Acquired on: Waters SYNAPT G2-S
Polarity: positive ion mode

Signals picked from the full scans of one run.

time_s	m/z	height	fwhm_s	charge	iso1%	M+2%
285	222.9597	6.2e2	81	-	-	-
285	103.9560	6.0e2	64	-	-	-
285	124.9561	5.8e2	160	-	-	-
285	357.8386	4.0e2	48	-	-	-
285	331.8845	3.7e2	173	-	-	-
285	133.9751	2.4e2	28	-	-	-
285	105.9629	2.1e2	40	-	-	-
285	261.1316	1.8e2	53	-	-	-
285	121.9576	1.8e2	129	-	-	-
285	252.8972	1.7e2	31	-	-	-
288	158.9615	1.5e3	213	-	-	-
288	197.9158	8.3e2	48	-	-	-
288	131.9506	6.2e2	200	-	-	-
288	113.9399	2.7e2	56	-	-	-
288	168.9262	2.0e2	23	-	-	-
288	178.9095	1.6e2	28	-	-	-
292	236.9386	2.0e3	88	1	21	-
292	270.9090	6.3e2	68	-	-	-
292	177.9006	3.5e2	36	-	-	-
292	310.9369	3.2e2	61	-	-	-
292	152.9217	2.7e2	20	-	-	-
292	243.8976	2.6e2	59	-	-	-
292	308.8667	2.6e2	16	-	-	-
292	119.9572	2.4e2	96	-	-	-
292	145.1041	1.6e2	25	-	-	-
297	188.9395	7.6e2	21	-	-	-
297	150.9148	5.9e2	71	-	-	-
297	177.1275	4.2e2	25	-	-	-
297	225.9116	3.9e2	61	-	-	-
297	287.9188	3.9e2	132	-	-	-
297	193.9351	3.5e2	48	-	-	-
297	173.9313	2.8e2	64	-	-	-
297	307.0812	2.8e2	20	-	-	-
297	285.8811	2.8e2	48	-	-	-
297	110.9607	2.7e2	31	-	-	-
297	313.8807	2.5e2	64	-	-	-
297	124.0872	2.5e2	64	-	-	-
297	335.8628	1.9e2	41	-	-	-
300	290.8580	1.7e3	93	-	-	-
300	184.8853	1.5e3	212	-	-	-
300	117.9596	1.4e3	230	-	-	-
300	215.8892	7.4e2	107	-	-	-
300	247.8926	4.5e2	36	-	-	-
300	197.9085	3.3e2	40	-	-	-
300	288.9214	3.0e2	56	-	-	-
300	201.0733	2.6e2	33	-	-	-
300	296.9079	2.4e2	28	-	-	-
300	145.9810	1.6e2	36	-	-	-
305	229.1410	1.3e3	31	-	-	-
305	114.9712	1.1e3	84	-	-	-
305	220.1124	5.5e2	59	-	-	-
305	243.8844	5.4e2	56	-	-	-
305	307.8602	4.9e2	104	-	-	-
305	266.9149	4.3e2	190	-	-	-
305	258.8865	3.6e2	44	-	-	-
305	133.9119	2.9e2	49	-	-	-
305	194.9276	2.7e2	33	-	-	-
305	273.8578	2.2e2	69	-	-	-
305	331.8275	1.7e2	25	-	-	-
308	125.9864	9.0e2	180	-	-	-
308	161.0966	7.4e2	16	-	-	-
308	223.9074	7.0e2	48	-	-	-
308	227.8840	6.3e2	185	-	-	-
308	209.9367	6.2e2	21	-	-	-
308	193.9173	5.9e2	117	-	-	-
308	140.9926	5.8e2	31	-	-	-
308	214.9182	4.2e2	68	-	-	-
308	192.9384	3.1e2	25	-	-	-
308	216.9334	2.3e2	44	-	-	-
308	197.9033	2.1e2	28	-	-	-
308	157.8902	1.9e2	33	-	-	-
308	156.9655	1.8e2	21	-	-	-
308	165.9918	1.8e2	25	-	-	-
313	133.0650	4.8e2	36	-	-	-
313	212.8805	3.0e2	59	-	-	-
313	140.9619	2.8e2	48	-	-	-
313	234.9382	2.6e2	36	-	-	-
313	178.1220	2.5e2	48	-	-	-
313	105.9542	2.1e2	81	-	-	-
316	126.9717	1.7e3	169	-	-	-
316	141.9587	1.4e3	205	-	-	-
316	191.9316	5.6e2	84	-	-	-
316	192.9260	4.1e2	36	-	-	-
316	263.9029	4.0e2	20	-	-	-
316	213.8922	3.8e2	48	-	-	-
316	173.9289	2.9e2	36	-	-	-
316	153.9115	1.6e2	43	-	-	-
320	196.9124	8.1e2	225	-	-	-
320	149.9068	6.7e2	168	-	-	-
320	138.9898	6.7e2	197	-	-	-
320	756.1316	6.5e2	28	-	-	-
320	188.9373	5.3e2	104	-	-	-
320	242.8914	4.4e2	71	-	-	-
320	279.8680	3.2e2	28	-	-	-
320	381.0743	3.1e2	40	-	-	-
320	110.9766	1.9e2	23	-	-	-
325	191.9403	2.5e3	93	-	-	-
325	250.8998	1.7e3	200	-	-	-
325	612.0843	4.9e2	28	-	-	-
325	177.9481	4.2e2	109	-	-	-
325	144.9921	3.9e2	20	-	-	-
325	164.9208	3.2e2	117	-	-	-
325	185.9256	2.9e2	56	-	-	-
325	260.8872	2.8e2	20	-	-	-
325	251.8975	2.7e2	76	-	-	-
325	206.9488	2.2e2	49	-	-	-
325	217.8817	2.0e2	48	-	-	-
325	105.9633	1.8e2	23	-	-	-
325	303.8822	1.6e2	16	-	-	-
328	309.9364	1.4e3	140	1	14	-
328	291.8577	4.9e2	64	-	-	-
328	213.9226	4.7e2	28	-	-	-
328	270.8907	4.3e2	64	-	-	-
328	101.9639	3.6e2	36	-	-	-
328	292.8592	2.9e2	69	-	-	-
328	262.8573	2.4e2	64	-	-	-
328	195.9306	2.0e2	56	-	-	-
328	820.8660	1.9e2	25	-	-	-
333	117.9351	1.2e3	96	-	-	-
333	136.9216	4.3e2	49	-	-	-
333	385.8399	3.0e2	28	-	-	-
336	167.9173	2.2e3	93	-	-	-
336	218.9281	2.1e3	88	-	-	-
336	142.9664	1.1e3	234	-	-	-
336	286.9206	1.0e3	132	-	-	-
336	241.8844	7.1e2	132	-	-	-
336	179.9174	6.4e2	81	-	-	-
336	246.8937	4.2e2	16	-	-	-
336	217.8607	3.9e2	81	-	-	-
336	275.8890	3.3e2	28	-	-	-
336	213.1099	3.1e2	25	-	-	-
344	777.5941	1.0e3	15	-	-	-
348	141.9836	1.9e3	247	-	-	-
348	331.2087	1.5e3	20	-	-	-
361	755.1159	3.0e3	33	-	-	-
361	115.9644	2.8e3	242	-	-	-
424	195.9129	1.9e3	21	-	-	-
424	822.7962	1.7e3	34	-	-	-
429	821.4673	1.7e3	50	-	-	-
433	799.3974	1.9e3	38	-	-	-
433	849.6599	1.4e3	21	-	-	-
436	118.0864	2.0e3	88	-	-	-
436	825.9741	1.5e3	24	-	-	-
441	848.5577	2.4e3	21	-	-	-
441	813.5200	1.8e3	38	-	-	-
445	156.8899	1.4e3	53	-	-	-
445	847.6018	1.3e3	25	-	-	-
453	215.1248	1.8e3	38	-	-	-
453	847.7684	1.3e3	46	-	-	-
458	638.3782	2.2e3	34	-	-	-
458	821.3588	1.7e3	29	-	-	-
458	184.8857	1.5e3	67	-	-	-
458	173.0786	9.4e2	42	-	-	-
458	217.8855	7.6e2	33	-	-	-
462	418.2507	1.6e3	29	-	-	-
465	243.8844	1.2e3	58	-	-	-
465	275.1617	1.1e3	17	-	-	-
470	215.8893	1.5e3	66	-	-	-
470	171.1497	9.7e2	38	-	-	-
474	627.9040	1.8e3	36	-	-	-
474	165.9912	1.3e3	46	-	-	-
474	616.1745	1.0e3	21	-	-	-
479	126.9600	1.8e3	67	-	-	-
479	100.5103	8.6e2	41	-	-	-
482	645.3813	3.0e3	29	-	-	-
487	632.7151	3.0e3	24	-	-	-
487	526.3170	1.5e3	16	-	-	-
491	587.0365	2.4e3	16	-	-	-
491	117.9597	2.1e3	88	-	-	-
495	274.1765	2.5e3	17	-	-	-
495	245.1544	1.9e3	17	-	-	-
503	686.4157	3.1e3	42	-	-	-
503	633.0447	3.1e3	38	-	-	-
508	303.1965	2.9e3	30	-	-	-
517	259.1703	2.8e3	42	-	-	-
517	237.1581	2.5e3	30	-	-	-
525	288.1909	2.6e3	25	-	-	-
538	625.3763	3.1e3	26	-	-	-
644	797.4995	3.1e3	21	-	-	-
644	702.2579	3.0e3	17	-	-	-
644	739.9668	2.6e3	79	-	-	-
649	787.8965	2.7e3	21	-	-	-
649	701.6048	2.6e3	25	2	96	-
652	731.9618	2.7e3	50	-	-	-
652	811.0197	2.7e3	22	-	-	-
657	644.4083	2.9e3	21	-	-	-
657	790.8975	2.8e3	21	-	-	-
657	737.9706	2.8e3	53	-	-	-
657	692.9466	2.8e3	46	-	-	-
657	819.5243	2.5e3	54	-	-	-
661	756.0707	3.1e3	29	-	-	-
661	814.5216	3.0e3	58	-	-	-
661	723.6520	2.9e3	46	-	-	-
661	735.0603	2.6e3	46	-	-	-
666	773.4761	3.1e3	49	-	-	-
666	707.4569	3.1e3	70	-	-	-
666	752.2787	3.0e3	49	-	-	-
666	692.2604	3.0e3	34	-	-	-
666	640.4034	2.8e3	33	-	-	-
666	738.9745	2.6e3	54	-	-	-
666	835.5413	2.4e3	25	-	-	-
666	801.7108	2.1e3	46	-	-	-
669	724.4622	3.1e3	25	-	-	-
669	693.9390	3.1e3	42	-	-	-
669	759.4983	3.0e3	29	-	-	-
669	648.4047	2.6e3	54	-	-	-
669	764.6776	2.3e3	21	-	-	-
669	788.4956	2.2e3	41	-	-	-
669	645.4006	2.1e3	41	-	-	-
673	815.5213	2.7e3	41	-	-	-
673	689.7628	2.7e3	29	-	-	-
673	678.4382	2.5e3	25	-	-	-
673	729.1176	2.3e3	20	-	-	-
678	696.1054	2.4e3	17	-	-	-
678	714.1054	2.3e3	37	-	-	-
678	734.2806	2.2e3	22	-	-	-
678	689.9279	1.8e3	25	-	-	-
681	679.7589	2.9e3	25	-	-	-
681	723.4431	2.5e3	29	-	-	-
681	780.7095	2.2e3	25	-	-	-
681	747.0684	2.1e3	24	-	-	-
681	675.0865	2.0e3	32	-	-	-
681	681.7659	1.8e3	42	-	-	-
686	795.5045	2.3e3	53	-	-	-
686	734.0658	2.1e3	29	-	-	-
686	687.9379	1.8e3	37	-	-	-
686	802.5245	1.6e3	29	-	-	-
690	754.4748	3.1e3	54	-	-	-
690	650.4069	3.0e3	24	-	-	-
690	691.4387	2.5e3	49	-	-	-
690	744.8083	2.1e3	29	-	-	-
690	707.1089	2.1e3	25	-	-	-
690	705.8458	2.0e3	37	-	-	-
690	713.9526	2.0e3	37	-	-	-
690	696.6046	1.8e3	25	3	111	-
690	703.9459	1.8e3	37	3	126	-
695	716.2695	3.2e3	17	-	-	-
695	753.4876	3.1e3	41	-	-	-
695	748.4801	2.9e3	61	-	-	-
695	695.4404	2.8e3	69	-	-	-
695	782.5047	2.7e3	41	-	-	-
695	667.4231	2.7e3	32	-	-	-
695	703.4358	2.6e3	41	-	-	-
695	768.4912	2.5e3	37	-	-	-
695	703.4548	2.0e3	25	-	-	-
695	761.8187	2.0e3	24	-	-	-
698	746.8738	2.3e3	51	-	-	-
698	794.5221	2.2e3	37	-	-	-
698	718.9475	2.1e3	32	-	-	-
698	829.5397	2.1e3	49	-	-	-
698	834.5239	2.0e3	49	-	-	-
698	679.4356	1.9e3	46	-	-	-
702	722.4583	2.6e3	20	2	61	-
702	734.4582	2.3e3	37	-	-	-
702	791.5016	2.1e3	37	-	-	-
702	796.5233	2.1e3	34	-	-	-
702	711.6465	2.0e3	20	-	-	-
702	772.4836	1.9e3	41	-	-	-
702	731.1174	1.8e3	20	-	-	-
702	736.4759	1.8e3	66	-	-	-
702	747.3072	1.8e3	29	-	-	-
702	827.5213	1.8e3	46	-	-	-
702	717.8499	1.7e3	49	-	-	-
707	667.4159	2.2e3	41	-	-	-
707	740.4610	2.2e3	62	-	-	-
707	706.4450	2.0e3	34	-	-	-
707	782.4876	1.7e3	22	-	-	-
707	698.4598	1.7e3	37	-	-	-
707	756.9789	1.2e3	37	-	-	-
710	693.4425	2.3e3	66	-	-	-
710	689.4380	2.2e3	37	-	-	-
710	762.4837	2.1e3	53	-	-	-
710	767.4920	1.9e3	66	-	-	-
710	810.5130	1.7e3	29	-	-	-
715	690.4481	2.6e3	17	-	-	-
715	769.4827	2.1e3	42	-	-	-
719	805.5214	2.2e3	20	-	-	-
719	688.9333	1.3e3	37	-	-	-
724	793.5103	2.7e3	29	-	-	-
724	753.4763	2.3e3	41	-	-	-
724	769.5010	2.1e3	32	-	-	-
724	700.4547	2.0e3	42	-	-	-
724	813.5122	1.4e3	37	-	-	-
727	722.4668	1.9e3	73	-	-	-
727	781.8920	1.2e3	20	-	-	-
735	844.5415	1.5e3	73	-	-	-
735	772.5082	1.5e3	37	-	-	-
735	667.4282	1.4e3	45	-	-	-
739	746.9795	1.4e3	24	-	-	-
739	839.5423	1.4e3	17	-	-	-
739	787.5216	1.4e3	42	-	-	-
739	790.0142	1.2e3	29	-	-	-
744	735.3447	1.7e3	34	-	-	-
747	721.4444	1.6e3	41	-	-	-
752	739.4704	2.6e3	29	-	-	-
752	743.4726	2.3e3	32	-	-	-
752	779.4980	2.0e3	25	-	-	-
752	735.4830	1.9e3	86	-	-	-
752	727.4582	1.8e3	34	-	-	-
752	723.4651	1.7e3	25	-	-	-
752	765.4930	1.7e3	74	-	-	-
752	804.5207	1.6e3	57	-	-	-
752	746.4893	1.6e3	41	-	-	-
752	674.4339	1.3e3	49	-	-	-
752	779.0096	1.0e3	32	-	-	-
756	751.4876	1.9e3	37	-	-	-
756	824.5282	1.8e3	29	-	-	-
756	731.4625	1.7e3	32	-	-	-
756	709.4589	1.6e3	49	-	-	-
756	680.4262	1.2e3	29	-	-	-
759	750.4907	1.8e3	45	-	-	-
759	835.5376	1.5e3	41	-	-	-
759	810.5179	1.3e3	37	-	-	-
764	744.4809	2.5e3	62	-	-	-
764	730.4676	1.9e3	49	-	-	-
764	734.4770	1.7e3	32	-	-	-
764	732.3711	1.2e3	29	-	-	-
768	729.4679	1.8e3	37	-	-	-
768	802.5133	1.1e3	29	-	-	-
768	772.5066	1.0e3	24	-	-	-
773	760.4966	2.2e3	22	-	-	-
776	123.0917	1.2e3	69	-	-	-
781	795.5111	2.5e3	17	-	-	-
781	749.4833	2.4e3	25	-	-	-
781	771.4928	2.0e3	24	-	-	-
781	711.4605	1.9e3	32	-	-	-
781	171.1492	1.4e3	78	-	-	-
781	779.5073	1.2e3	20	-	-	-
784	741.3702	1.3e3	34	-	-	-
796	217.1047	3.0e3	148	-	-	-
796	173.0786	2.1e3	127	-	-	-
796	739.4706	1.8e3	26	-	-	-
810	755.3643	2.0e3	38	-	-	-
814	115.9793	1.7e3	28	-	-	-
814	163.9904	1.6e3	12	-	-	-
814	133.0637	1.6e3	15	-	-	-
817	127.9787	9.1e2	32	-	-	-
817	193.9298	6.1e2	53	-	-	-
822	156.8901	2.2e3	24	-	-	-
822	197.9166	1.4e3	28	-	-	-
822	291.8638	1.2e3	25	-	-	-
822	263.8868	4.2e2	17	-	-	-
826	133.9279	2.0e3	20	-	-	-
826	196.8868	7.9e2	40	-	-	-
830	258.8849	2.0e3	36	-	-	-
830	104.9586	5.1e2	36	-	-	-
830	192.9215	4.8e2	45	-	-	-
830	201.8650	4.8e2	16	-	-	-
834	217.8598	1.5e3	45	-	-	-
834	124.9563	1.4e3	56	-	-	-
834	149.9553	6.0e2	48	-	-	-
834	315.8419	3.9e2	25	-	-	-
834	282.2207	3.6e2	32	-	-	-
834	193.9369	3.5e2	36	-	-	-
834	187.4082	2.5e2	33	-	-	-
834	298.8552	2.4e2	20	-	-	-
839	258.8865	1.7e3	56	-	-	-
839	260.8612	5.0e2	36	-	-	-
839	280.8668	4.4e2	44	-	-	-
839	240.3941	4.3e2	40	-	-	-
839	214.8961	4.3e2	36	-	-	-
839	409.7618	4.2e2	20	-	-	-
839	219.8611	3.3e2	25	-	-	-
839	335.8615	3.0e2	33	-	-	-
839	278.8437	3.0e2	36	-	-	-
839	296.8442	2.7e2	36	-	-	-
839	251.8680	2.5e2	40	-	-	-
839	207.9321	2.5e2	33	-	-	-
839	140.9717	2.5e2	28	-	-	-
839	232.8686	2.2e2	44	-	-	-
842	262.8575	2.4e3	45	-	-	-
842	172.9771	1.7e3	56	-	-	-
842	135.9923	1.4e3	48	-	-	-
842	411.7561	1.2e3	48	-	-	-
842	177.9018	7.9e2	56	-	-	-
842	210.4096	6.5e2	23	-	-	-
842	273.8909	5.5e2	23	-	-	-
842	210.9341	5.4e2	32	-	-	-
842	110.9612	5.0e2	69	-	-	-
842	408.7874	4.9e2	28	-	-	-
842	185.8938	4.4e2	64	-	-	-
842	179.0635	4.3e2	23	-	-	-
842	189.9450	4.1e2	36	-	-	-
842	194.9262	3.9e2	40	-	-	-
842	131.9736	3.7e2	56	-	-	-
842	127.4575	3.7e2	20	-	-	-
842	239.3538	3.2e2	33	-	-	-
842	205.4166	3.2e2	20	-	-	-
842	392.8109	3.0e2	32	-	-	-
842	212.8817	3.0e2	48	-	-	-
842	226.8971	2.7e2	32	-	-	-
842	128.9513	2.6e2	36	-	-	-
842	146.9521	2.4e2	36	-	-	-
845	303.8835	1.1e3	36	-	-	-
845	116.9754	9.3e2	73	-	-	-
845	412.7630	6.4e2	40	-	-	-
845	196.4100	4.6e2	41	-	-	-
845	248.9008	4.3e2	12	-	-	-
845	347.8165	3.7e2	36	-	-	-
845	257.8802	3.4e2	20	-	-	-
